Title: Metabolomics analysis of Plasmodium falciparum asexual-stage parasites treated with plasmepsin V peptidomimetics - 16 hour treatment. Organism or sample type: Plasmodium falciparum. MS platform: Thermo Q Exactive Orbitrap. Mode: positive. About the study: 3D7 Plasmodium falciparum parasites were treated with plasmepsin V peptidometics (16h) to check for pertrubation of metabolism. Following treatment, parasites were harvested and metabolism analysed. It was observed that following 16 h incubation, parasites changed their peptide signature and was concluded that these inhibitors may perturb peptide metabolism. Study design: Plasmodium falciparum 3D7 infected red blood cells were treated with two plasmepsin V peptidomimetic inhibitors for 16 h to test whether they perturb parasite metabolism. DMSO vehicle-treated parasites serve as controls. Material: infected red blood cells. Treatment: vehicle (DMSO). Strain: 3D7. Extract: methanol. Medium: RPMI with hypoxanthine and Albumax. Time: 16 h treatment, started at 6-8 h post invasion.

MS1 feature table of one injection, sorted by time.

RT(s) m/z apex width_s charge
168 151.032 4.1e4 13 -
168 1172.054 3.8e4 6 -
169 435.331 3.6e4 9 -
169 1125.745 3.6e4 11 -
170 843.301 6.5e4 16 -
171 853.792 1.1e5 15 -
171 695.849 5.2e4 19 -
172 128.970 8.0e4 8 -
172 1189.720 7.2e4 13 -
172 475.873 5.8e4 10 -
172 453.277 5.4e4 47 -
172 696.817 4.9e4 6 -
172 250.188 4.8e4 16 -
172 969.274 3.9e4 19 -
173 340.216 7.3e4 58 -
173 128.935 7.0e4 7 -
173 413.288 5.8e4 9 -
173 340.179 5.4e4 12 -
173 227.131 4.0e4 10 -
174 466.843 6.0e4 10 -
174 1032.754 5.9e4 8 -
174 169.949 5.0e4 19 -
174 541.819 4.3e4 5 -
174 854.291 4.0e4 12 -
175 297.921 6.7e4 44 -
175 539.847 5.0e4 8 -
175 241.154 3.8e4 8 -
175 665.819 3.6e4 9 -
175 1221.720 3.4e4 9 -
177 581.837 4.9e4 26 -
177 633.346 3.5e4 14 -
178 748.328 5.0e4 9 2
178 236.922 4.8e4 5 -
178 571.849 3.9e4 9 -
178 387.249 3.5e4 5 -
179 128.943 7.4e4 60 -
179 623.827 5.0e4 15 -
179 256.059 4.5e4 18 -
179 327.008 4.1e4 9 -
179 917.768 3.9e4 4 -
179 1012.738 3.8e4 12 -
179 340.315 3.6e4 13 -
180 885.796 6.4e4 15 -
180 218.110 5.0e4 14 -
180 227.152 4.3e4 9 -
180 958.283 3.5e4 6 -
181 592.830 1.0e5 167 -
182 801.813 6.8e4 59 -
182 717.330 4.8e4 13 -
182 497.307 4.3e4 31 -
183 1167.735 3.3e4 7 -
184 212.033 3.8e4 12 -
185 349.265 3.6e4 5 -
186 239.089 6.9e4 55 -
186 177.091 5.4e4 23 -
186 128.969 4.7e4 10 -
186 329.005 4.6e4 17 -
186 875.775 3.4e4 12 -
187 128.939 6.2e4 17 -
187 227.138 3.8e4 8 -
187 1273.702 3.8e4 19 -
187 1105.738 6.9e4 27 -
187 517.866 5.8e4 21 -
187 499.827 5.2e4 24 -
187 1001.743 5.0e4 7 -
187 382.904 4.1e4 9 -
188 885.293 4.0e4 9 -
188 802.812 3.4e4 9 -
190 927.285 4.8e4 13 -
190 1200.714 3.6e4 16 -
190 1137.739 3.5e4 17 -
191 268.104 6.7e4 67 -
191 341.885 6.0e4 38 -
191 759.821 4.0e4 16 -
192 698.794 9.1e4 66 -
192 928.757 7.5e4 11 -
192 118.086 6.3e4 34 -
192 1053.757 4.7e4 19 -
192 226.180 4.4e4 9 -
192 686.328 3.9e4 13 -
192 1231.711 3.7e4 14 -
193 362.742 1.3e5 68 2
193 636.792 8.1e4 124 -
193 559.856 7.5e4 26 -
193 251.164 6.4e4 5 -
193 235.117 5.8e4 29 -
193 373.232 5.8e4 15 -
193 611.867 4.9e4 18 -
193 215.128 3.9e4 8 -
193 121.072 3.4e4 6 -
194 398.884 1.1e5 146 -
194 1074.740 8.9e4 7 -
194 1041.765 6.6e4 19 -
194 779.831 5.3e4 22 -
194 938.275 4.0e4 11 -
194 342.265 3.5e4 9 -
195 358.892 2.5e5 205 -
195 128.968 1.0e5 6 -
195 128.935 8.7e4 15 -
195 128.943 7.1e4 17 -
195 717.830 6.5e4 57 -
195 790.320 3.9e4 16 -
195 927.782 3.3e4 8 -
196 826.735 3.7e4 9 -
196 700.625 3.5e4 8 -
196 959.755 3.5e4 25 -
198 592.798 8.1e4 47 -
198 343.305 6.0e4 14 -
198 801.310 5.6e4 4 -
198 833.786 4.0e4 22 -
198 664.849 3.7e4 20 -
199 506.873 7.2e4 18 -
199 706.340 5.4e4 10 -
199 1031.778 3.6e4 10 -
200 782.773 6.3e4 39 -
200 422.890 3.6e4 7 -
200 166.975 3.4e4 4 -
201 530.828 1.3e5 119 -
201 1158.721 5.2e4 8 -
201 465.886 4.3e4 28 -
201 749.801 4.0e4 9 -
201 874.301 3.9e4 15 2
201 342.886 3.8e4 33 -
202 128.971 1.2e5 4 -
202 128.935 1.0e5 7 -
202 199.169 4.6e4 12 -
202 1001.745 3.8e4 11 -
202 655.831 3.6e4 10 -
203 128.963 7.8e4 10 -
203 100.112 6.5e4 44 -
203 227.199 5.3e4 12 -
204 658.773 1.4e5 153 -
204 1262.709 4.1e4 27 -
205 128.943 6.4e4 10 -
205 207.124 4.4e4 29 -
205 239.127 3.5e4 6 -
205 294.206 3.4e4 9 -
206 495.883 4.9e4 6 -
206 340.203 3.8e4 6 -
206 250.160 3.5e4 7 -
207 633.850 6.8e4 8 -
207 275.913 5.7e4 62 -
207 720.774 4.6e4 12 -
207 623.828 4.5e4 5 -
207 349.264 4.3e4 4 -
207 1198.737 4.0e4 5 -
207 319.904 6.3e4 5 -
207 612.835 6.3e4 5 -
207 665.820 3.4e4 7 -
208 864.784 5.2e4 9 -
208 1137.741 3.6e4 8 -
209 403.885 4.7e4 15 -
212 195.065 4.5e4 6 -
213 990.498 7.1e4 6 -
213 793.494 7.0e4 10 -
213 226.180 5.7e4 9 -
213 1026.760 4.7e4 7 -
214 918.480 1.8e5 11 -
214 771.510 1.6e5 12 -
214 1046.451 1.3e5 10 1
214 797.527 1.3e5 12 -
214 876.470 1.2e5 8 1
214 743.461 1.0e5 11 -
214 769.482 9.5e4 7 -
214 1130.431 8.9e4 7 -
214 886.547 8.2e4 9 -
214 239.139 7.2e4 7 -
214 821.524 6.8e4 6 -
214 1008.451 6.2e4 8 -
214 942.480 5.9e4 9 -
215 906.514 1.2e5 9 -
215 988.480 8.9e4 9 -
215 819.510 8.4e4 7 -
215 795.510 8.4e4 7 -
215 90.058 4.8e4 6 -
215 93.396 3.6e4 5 -
215 342.245 3.5e4 7 -
215 791.487 3.4e4 5 -
216 904.499 2.3e5 11 -
216 747.492 2.0e5 13 1
216 627.533 1.8e5 11 1
216 95.167 1.0e5 7 -
216 1031.803 9.7e4 7 1
216 1002.769 9.7e4 10 -
216 599.500 8.7e4 8 -
216 625.514 7.5e4 6 1
216 90.505 7.2e4 4 -
216 773.520 6.8e4 7 -
216 97.609 4.7e4 6 -
216 1009.742 3.8e4 6 -
216 856.574 3.5e4 7 -
217 794.587 2.7e5 8 -
217 826.558 2.5e5 11 1
217 884.535 2.2e5 14 1
217 719.461 2.1e5 10 1
217 984.452 2.1e5 11 -
217 695.461 1.9e5 8 1
217 598.485 1.4e5 7 -
217 1028.782 1.0e5 7 1
217 717.444 9.4e4 10 -
